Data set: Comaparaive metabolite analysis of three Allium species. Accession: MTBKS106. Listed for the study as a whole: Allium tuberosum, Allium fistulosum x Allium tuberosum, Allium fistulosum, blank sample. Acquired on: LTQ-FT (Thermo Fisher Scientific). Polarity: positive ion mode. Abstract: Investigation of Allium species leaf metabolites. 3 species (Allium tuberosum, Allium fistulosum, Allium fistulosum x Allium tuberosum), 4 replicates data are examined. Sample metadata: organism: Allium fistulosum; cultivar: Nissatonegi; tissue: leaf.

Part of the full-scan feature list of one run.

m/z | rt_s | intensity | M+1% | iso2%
236.184 | 207 | 4.9e4 | - | -
821.912 | 207 | 1.4e4 | - | -
609.313 | 211 | 2.3e4 | - | -
641.272 | 211 | 2.1e4 | - | -
829.876 | 211 | 1.4e4 | - | -
610.295 | 212 | 4.7e4 | - | -
236.184 | 215 | 4.4e4 | - | -
986.313 | 215 | 1.2e4 | - | -
267.951 | 218 | 4.3e4 | - | -
1141.663 | 218 | 1.6e4 | - | -
818.398 | 218 | 1.2e4 | - | -
265.954 | 222 | 6.4e4 | - | -
313.992 | 222 | 1.9e4 | - | -
1080.223 | 222 | 1.5e4 | - | -
553.588 | 222 | 1.0e4 | - | -
610.245 | 222 | 1.0e4 | - | -
540.939 | 228 | 1.1e4 | - | -
830.896 | 235 | 1.7e4 | - | -
267.951 | 239 | 7.3e4 | - | -
415.450 | 239 | 2.9e4 | - | -
313.992 | 239 | 2.8e4 | - | -
553.932 | 239 | 2.2e4 | - | -
547.937 | 239 | 1.7e4 | - | -
541.283 | 239 | 1.6e4 | - | -
810.483 | 239 | 1.5e4 | 105 | -
540.604 | 239 | 1.5e4 | - | -
379.039 | 239 | 1.5e4 | - | -
553.588 | 239 | 1.3e4 | - | -
1186.657 | 239 | 1.2e4 | - | -
810.322 | 239 | 1.1e4 | - | -
819.919 | 239 | 1.1e4 | - | -
821.911 | 241 | 1.8e4 | 62 | -
309.994 | 242 | 3.0e4 | - | -
834.914 | 245 | 1.3e4 | - | -
380.033 | 246 | 3.4e4 | - | -
821.900 | 249 | 1.2e4 | - | -
540.603 | 252 | 1.1e4 | - | -
810.970 | 253 | 1.4e4 | - | -
1101.732 | 253 | 1.2e4 | - | -
811.875 | 253 | 1.0e4 | - | -
